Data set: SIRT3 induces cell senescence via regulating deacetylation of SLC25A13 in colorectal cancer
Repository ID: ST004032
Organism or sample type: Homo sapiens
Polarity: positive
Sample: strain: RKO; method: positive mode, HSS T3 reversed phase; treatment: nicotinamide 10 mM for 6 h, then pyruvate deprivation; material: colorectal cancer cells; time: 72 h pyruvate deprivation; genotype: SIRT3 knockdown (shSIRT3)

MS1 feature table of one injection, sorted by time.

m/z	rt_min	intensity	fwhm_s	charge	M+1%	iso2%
208.1322	8.06	3.3e6	4	-	-	-
272.1590	8.06	3.2e6	4	-	-	-
493.1053	8.06	3.2e6	4	-	-	-
368.1430	8.06	3.1e6	3	-	-	-
297.1065	8.06	2.8e6	3	-	-	-
216.0857	8.06	2.1e6	3	-	-	-
460.1909	8.06	1.8e6	3	-	-	-
255.1325	8.06	1.3e6	3	-	-	-
160.0749	8.06	1.3e6	3	-	-	-
493.1937	8.06	1.2e6	3	-	-	-
151.0608	8.06	1.1e6	5	-	-	-
234.0960	8.06	1.1e6	3	-	-	-
572.1467	8.06	8.9e5	3	-	-	-
247.1638	8.06	8.8e5	3	-	-	-
302.1696	8.06	5.6e5	5	-	-	-
94.0652	8.06	5.5e5	10	-	-	-
212.0906	8.06	4.1e5	9	-	-	-
251.0893	8.06	3.9e5	4	-	-	-
378.1307	8.07	5.8e6	4	-	-	-
664.1682	8.07	5.7e6	3	1	29	-
434.1205	8.07	5.4e6	3	-	-	-
261.1431	8.07	4.5e6	4	-	-	-
485.3559	8.07	3.1e6	5	-	-	-
82.0654	8.07	2.9e6	194	-	-	-
220.0804	8.07	2.6e6	3	-	-	-
158.0804	8.07	2.2e6	5	-	-	-
126.0545	8.07	2.2e6	216	-	-	-
257.1117	8.07	2.1e6	5	-	-	-
563.5516	8.07	1.9e6	3	-	-	-
283.5994	8.07	1.9e6	4	-	-	-
140.0699	8.07	1.9e6	6	-	-	-
281.1051	8.07	1.9e6	3	-	-	-
209.0910	8.07	1.7e6	4	-	-	-
188.0908	8.07	1.3e6	5	-	-	-
245.0942	8.07	1.1e6	3	-	-	-
158.1168	8.07	9.5e5	7	-	-	-
408.1044	8.07	8.8e5	3	-	-	-
323.1253	8.07	8.7e5	4	-	-	-
367.1956	8.07	8.4e5	4	-	-	-
255.0961	8.07	7.9e5	3	-	-	-
343.1957	8.07	7.8e5	4	-	-	-
316.1848	8.07	7.6e5	4	-	-	-
202.1064	8.07	7.1e5	3	-	-	-
351.1182	8.07	6.2e5	3	-	-	-
387.1855	8.07	5.7e5	6	-	-	-
449.1682	8.07	5.3e5	6	-	-	-
155.0807	8.07	4.2e5	17	-	-	-
202.0700	8.07	4.1e5	6	-	-	-
80.0498	8.09	5.9e6	15	-	-	-
112.0503	8.09	5.6e6	3	-	-	-
267.1072	8.09	4.6e6	3	-	-	-
79.0544	8.09	3.2e6	3	-	-	-
204.1220	8.09	2.4e6	4	-	-	-
121.0644	8.09	2.4e6	4	-	-	-
250.1271	8.09	1.9e6	3	-	-	-
279.0993	8.09	1.8e6	3	-	-	-
204.0858	8.09	1.8e6	5	-	-	-
491.1417	8.09	1.1e6	4	-	-	-
260.1591	8.09	6.0e5	5	-	-	-
95.0492	8.10	4.9e6	3	-	-	-
121.0776	8.10	4.2e6	3	-	-	-
77.0386	8.10	3.5e6	3	-	-	-
221.1686	8.10	3.4e6	4	-	-	-
384.7700	8.10	3.2e6	5	2	46	-
336.1535	8.10	2.4e6	3	-	-	-
384.1127	8.10	2.4e6	3	-	-	-
119.0726	8.10	1.9e6	3	-	-	-
310.1266	8.10	1.7e6	3	-	-	-
105.0697	8.10	1.6e6	4	-	-	-
571.1440	8.10	1.6e6	3	-	-	-
304.1308	8.10	1.6e6	3	-	-	-
117.0544	8.10	1.5e6	6	-	-	-
81.0337	8.10	1.5e6	4	-	-	-
144.0801	8.10	1.4e6	3	-	-	-
449.2215	8.10	1.3e6	3	-	-	-
438.1152	8.10	1.2e6	6	-	-	-
219.1329	8.10	1.1e6	3	-	-	-
440.1130	8.10	1.1e6	3	-	-	-
320.1248	8.10	8.2e5	6	-	-	-
287.1221	8.10	8.0e5	8	-	-	-
328.1372	8.12	5.4e6	4	1	17	-
454.1529	8.12	3.1e6	4	-	-	-
192.1373	8.12	2.7e6	3	-	-	-
404.1097	8.12	2.3e6	4	-	-	-
318.1643	8.12	2.3e6	9	-	-	-
286.0755	8.12	2.0e6	3	-	-	-
483.1191	8.12	1.6e6	4	-	-	-
246.0961	8.12	1.5e6	4	-	-	-
344.1797	8.12	1.2e6	5	-	-	-
305.1692	8.12	1.2e6	4	-	-	-
362.7568	8.12	1.2e6	4	-	-	-
358.1953	8.12	1.1e6	3	-	-	-
436.1361	8.12	1.0e6	3	-	-	-
223.1066	8.13	5.9e6	3	-	-	-
268.1164	8.13	5.2e6	3	-	-	-
585.3712	8.13	5.2e6	4	1	36	-
584.2023	8.13	5.1e6	3	-	-	-
712.2151	8.13	3.4e6	3	-	-	-
242.1738	8.13	2.9e6	5	3	40	-
263.6829	8.13	2.6e6	5	-	-	-
